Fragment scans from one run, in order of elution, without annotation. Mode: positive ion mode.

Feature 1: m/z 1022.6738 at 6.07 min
msms <- data.frame(mz_values = c(104.101, 184.070, 339.287, 407.331, 485.264, 504.342, 505.293, 520.334, 522.197, 522.353, 523.355, 524.364, 544.273, 544.337),
  intensity_values = c(15.3, 33.0, 2.8, 2.2, 3.1, 5.2, 3.2, 3.0, 2.2, 100.0, 29.5, 6.2, 2.1, 7.5))

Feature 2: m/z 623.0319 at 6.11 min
msms <- data.frame(mz_values = c(184.072, 289.945, 331.950, 393.972, 413.973, 415.970, 455.986, 457.982, 475.992, 477.988, 540.005, 541.013, 558.016, 623.034),
  intensity_values = c(14.8, 10.1, 13.1, 24.6, 16.0, 14.0, 22.5, 8.8, 20.8, 46.2, 96.8, 10.6, 32.3, 100.0))

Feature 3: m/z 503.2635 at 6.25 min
msms <- data.frame(mz_values = c(95.081, 120.961, 121.098, 126.016, 164.007, 201.155, 208.059, 327.228, 339.269, 341.300, 342.312, 461.259, 464.190, 464.277),
  intensity_values = c(20.6, 29.6, 15.1, 18.4, 37.1, 29.9, 21.8, 20.7, 20.0, 100.0, 20.3, 37.1, 16.2, 38.6))

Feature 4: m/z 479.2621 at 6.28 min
msms <- data.frame(mz_values = c(109.100, 123.113, 126.017, 163.149, 184.071, 201.155, 215.178, 285.280, 310.310, 337.272, 339.289, 341.303, 381.313, 479.260),
  intensity_values = c(11.1, 9.6, 9.5, 6.2, 11.9, 7.2, 6.8, 11.0, 8.2, 8.2, 19.6, 100.0, 17.9, 7.1))

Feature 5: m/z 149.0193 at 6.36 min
msms <- data.frame(mz_values = c(109.024, 111.038, 121.025, 122.027, 149.018),
  intensity_values = c(4.3, 9.9, 69.8, 22.7, 100.0))

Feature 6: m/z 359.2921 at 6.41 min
msms <- data.frame(mz_values = c(95.078, 107.081, 109.096, 121.096, 135.113, 147.112, 149.130, 163.144, 177.123, 181.117, 189.160, 195.133, 263.190, 359.293),
  intensity_values = c(27.4, 38.9, 45.9, 43.0, 100.0, 28.6, 63.6, 46.5, 28.1, 21.3, 24.8, 38.6, 18.3, 29.9))

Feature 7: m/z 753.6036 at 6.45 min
msms <- data.frame(mz_values = c(149.016, 184.071, 189.157, 195.124, 203.134, 263.191, 323.274, 341.290, 342.292, 359.215, 359.295, 371.066, 506.341, 751.395),
  intensity_values = c(10.5, 100.0, 7.9, 12.1, 6.6, 12.8, 6.6, 9.9, 6.5, 7.7, 30.9, 8.1, 8.6, 7.6))

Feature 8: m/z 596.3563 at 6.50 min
msms <- data.frame(mz_values = c(95.079, 115.031, 171.063, 184.049, 184.073, 189.072, 267.264, 301.140, 302.147, 319.223, 341.301, 342.307, 455.334, 456.342),
  intensity_values = c(10.2, 19.7, 15.9, 9.1, 25.4, 30.3, 8.5, 24.2, 12.1, 7.2, 32.8, 12.9, 100.0, 20.8))

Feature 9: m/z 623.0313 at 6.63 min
msms <- data.frame(mz_values = c(184.072, 289.941, 331.952, 351.953, 393.971, 413.980, 415.970, 455.987, 475.991, 477.987, 540.003, 541.011, 558.020, 623.034),
  intensity_values = c(11.2, 11.3, 12.8, 8.1, 30.6, 16.1, 18.0, 19.2, 24.7, 52.6, 99.9, 13.3, 38.7, 100.0))

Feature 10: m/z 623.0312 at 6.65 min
msms <- data.frame(mz_values = c(184.072, 289.943, 331.951, 351.962, 393.971, 413.979, 415.968, 455.984, 475.992, 477.990, 540.005, 541.004, 558.018, 623.032),
  intensity_values = c(17.1, 8.6, 16.9, 8.1, 24.9, 22.6, 13.9, 21.9, 28.8, 44.7, 100.0, 11.4, 32.3, 98.4))

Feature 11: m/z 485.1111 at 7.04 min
msms <- data.frame(mz_values = c(135.118, 184.072, 189.123, 225.049, 226.033, 227.023, 263.041, 300.064, 301.059, 319.105, 320.120, 375.170, 376.176, 485.109),
  intensity_values = c(1.5, 9.1, 1.3, 2.9, 2.2, 2.6, 4.2, 1.3, 2.5, 7.5, 1.4, 6.7, 2.2, 100.0))

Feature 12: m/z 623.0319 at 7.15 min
msms <- data.frame(mz_values = c(287.946, 289.942, 331.951, 351.964, 393.969, 413.982, 415.967, 455.992, 475.993, 477.989, 540.007, 541.010, 558.021, 623.034),
  intensity_values = c(6.3, 9.5, 10.3, 10.4, 25.0, 15.5, 10.9, 17.9, 26.1, 46.1, 100.0, 12.0, 30.4, 92.6))

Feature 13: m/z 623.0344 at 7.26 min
msms <- data.frame(mz_values = c(289.939, 291.937, 331.951, 393.970, 413.971, 415.974, 455.987, 457.980, 475.992, 477.988, 540.008, 541.012, 558.018, 623.031),
  intensity_values = c(7.0, 7.3, 9.8, 24.5, 13.0, 13.0, 21.1, 8.1, 21.5, 30.5, 97.9, 13.3, 30.3, 100.0))

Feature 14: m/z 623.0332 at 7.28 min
msms <- data.frame(mz_values = c(289.940, 292.921, 331.951, 351.963, 393.966, 413.971, 415.973, 455.985, 475.992, 477.988, 540.005, 541.002, 558.019, 623.031),
  intensity_values = c(6.9, 6.5, 11.2, 7.9, 20.7, 13.1, 10.3, 19.7, 21.4, 31.6, 100.0, 11.8, 28.3, 86.6))

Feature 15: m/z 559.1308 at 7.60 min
msms <- data.frame(mz_values = c(184.071, 218.065, 224.058, 225.045, 226.052, 227.040, 285.001, 287.006, 299.055, 301.061, 305.007, 357.065, 358.057, 559.130),
  intensity_values = c(2.3, 0.8, 0.9, 1.8, 1.1, 1.2, 1.0, 1.0, 0.8, 1.7, 0.7, 0.8, 1.2, 100.0))

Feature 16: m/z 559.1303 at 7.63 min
msms <- data.frame(mz_values = c(184.071, 223.062, 224.063, 225.049, 226.042, 227.036, 285.003, 286.005, 299.065, 301.059, 355.071, 356.072, 357.060, 559.130),
  intensity_values = c(0.7, 0.8, 0.8, 2.3, 0.8, 1.4, 0.6, 0.6, 0.7, 1.6, 0.6, 0.6, 1.6, 100.0))

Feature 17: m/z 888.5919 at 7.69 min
msms <- data.frame(mz_values = c(146.975, 184.071, 365.269, 617.427, 687.517, 688.524, 705.508, 741.431, 742.439, 800.524, 829.527, 830.512, 831.542, 888.601),
  intensity_values = c(7.0, 100.0, 12.1, 11.6, 7.9, 6.3, 7.1, 17.2, 10.7, 7.6, 18.2, 15.9, 9.4, 22.5))

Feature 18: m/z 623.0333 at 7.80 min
msms <- data.frame(mz_values = c(125.987, 269.934, 351.955, 393.966, 413.976, 415.969, 455.992, 475.988, 477.992, 539.930, 540.008, 541.007, 558.011, 623.030),
  intensity_values = c(6.0, 6.5, 7.1, 27.8, 20.1, 18.7, 25.1, 24.1, 44.0, 10.5, 100.0, 12.9, 35.5, 82.9))

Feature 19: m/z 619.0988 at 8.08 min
msms <- data.frame(mz_values = c(289.942, 291.931, 331.954, 393.971, 413.964, 415.975, 455.986, 475.991, 477.986, 539.928, 540.004, 541.008, 558.017, 619.098),
  intensity_values = c(9.7, 11.2, 14.3, 29.4, 11.8, 14.1, 32.7, 31.9, 35.3, 14.7, 100.0, 10.4, 54.2, 100.0))

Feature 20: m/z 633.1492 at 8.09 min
msms <- data.frame(mz_values = c(223.061, 225.046, 286.008, 287.006, 299.055, 300.060, 301.055, 329.240, 355.066, 356.064, 357.063, 358.068, 359.055, 633.149),
  intensity_values = c(1.4, 1.3, 1.2, 1.0, 1.2, 1.7, 2.5, 1.1, 1.0, 1.2, 2.2, 0.9, 0.8, 100.0))

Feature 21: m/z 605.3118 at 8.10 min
msms <- data.frame(mz_values = c(165.088, 166.087, 184.072, 301.124, 504.255, 505.253, 546.300, 562.999, 563.113, 563.267, 564.168, 564.270, 565.269, 605.310),
  intensity_values = c(14.5, 1.8, 3.0, 2.0, 4.4, 3.4, 2.2, 1.9, 2.8, 100.0, 4.8, 45.9, 10.7, 96.6))

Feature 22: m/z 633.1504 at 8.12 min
msms <- data.frame(mz_values = c(223.059, 225.042, 227.039, 285.009, 286.007, 287.013, 299.058, 300.062, 301.060, 355.067, 356.063, 357.064, 358.071, 633.148),
  intensity_values = c(1.2, 1.6, 1.5, 1.0, 1.0, 1.0, 1.4, 1.2, 1.4, 1.2, 1.3, 2.4, 1.0, 100.0))

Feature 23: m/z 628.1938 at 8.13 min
msms <- data.frame(mz_values = c(223.062, 225.044, 285.010, 299.063, 300.063, 301.133, 303.017, 355.069, 356.067, 357.064, 359.029, 360.012, 360.036, 373.070),
  intensity_values = c(65.0, 56.5, 54.8, 72.2, 22.3, 24.6, 35.7, 100.0, 32.8, 23.1, 51.5, 15.6, 18.3, 16.3))

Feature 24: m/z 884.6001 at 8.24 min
msms <- data.frame(mz_values = c(184.071, 283.006, 413.275, 437.202, 495.296, 496.283, 553.389, 722.550, 723.524, 723.563, 724.455, 725.437, 881.515, 884.611),
  intensity_values = c(20.2, 2.7, 2.5, 4.5, 5.9, 2.0, 1.9, 14.1, 2.3, 3.8, 3.7, 1.9, 2.7, 100.0))

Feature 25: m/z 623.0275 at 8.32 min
msms <- data.frame(mz_values = c(289.946, 331.959, 371.966, 393.967, 413.969, 415.972, 455.990, 457.980, 475.995, 477.987, 540.005, 541.006, 558.020, 623.034),
  intensity_values = c(9.2, 10.0, 7.2, 23.0, 11.9, 10.7, 20.1, 8.0, 25.5, 32.4, 100.0, 9.8, 22.4, 79.1))

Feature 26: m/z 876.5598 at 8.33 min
msms <- data.frame(mz_values = c(121.095, 152.068, 184.071, 185.077, 188.092, 220.032, 237.213, 263.229, 304.076, 437.204, 573.344, 573.491, 574.490, 575.505),
  intensity_values = c(5.2, 9.1, 100.0, 5.4, 13.0, 10.5, 5.2, 8.6, 8.0, 6.1, 5.0, 79.9, 30.9, 6.1))

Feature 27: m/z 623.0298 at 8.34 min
msms <- data.frame(mz_values = c(290.929, 331.955, 393.963, 413.980, 415.969, 455.945, 455.986, 457.997, 475.997, 477.989, 540.009, 541.012, 558.005, 623.034),
  intensity_values = c(7.7, 15.9, 22.7, 13.6, 12.2, 7.6, 19.2, 6.8, 20.1, 41.9, 100.0, 9.5, 26.2, 79.8))

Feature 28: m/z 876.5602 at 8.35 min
msms <- data.frame(mz_values = c(152.065, 184.071, 185.079, 188.088, 220.038, 250.041, 264.252, 268.056, 286.069, 304.072, 573.486, 574.490, 575.491, 792.520),
  intensity_values = c(5.7, 96.9, 6.0, 13.9, 7.8, 6.5, 5.5, 7.0, 7.0, 6.2, 100.0, 35.2, 8.7, 6.6))

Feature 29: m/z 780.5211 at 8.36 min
msms <- data.frame(mz_values = c(121.098, 146.978, 164.002, 184.069, 185.075, 313.275, 355.288, 577.526, 599.496, 621.442, 637.473, 639.501, 640.497, 643.487),
  intensity_values = c(9.2, 15.6, 6.8, 100.0, 7.3, 11.4, 8.2, 6.4, 9.8, 6.9, 9.2, 8.6, 8.0, 13.1))

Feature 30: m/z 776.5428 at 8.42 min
msms <- data.frame(mz_values = c(184.070, 185.073, 220.167, 261.219, 267.267, 304.260, 317.247, 341.308, 441.294, 535.438, 601.518, 602.520, 603.518, 617.501),
  intensity_values = c(100.0, 6.3, 3.4, 2.8, 3.1, 3.1, 3.9, 3.8, 2.7, 2.8, 24.0, 11.2, 3.3, 2.8))

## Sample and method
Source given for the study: animalia
MS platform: maXis
Preparation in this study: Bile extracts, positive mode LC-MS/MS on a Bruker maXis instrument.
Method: positive mode LC-MS/MS, maXis
Material: bile
Study: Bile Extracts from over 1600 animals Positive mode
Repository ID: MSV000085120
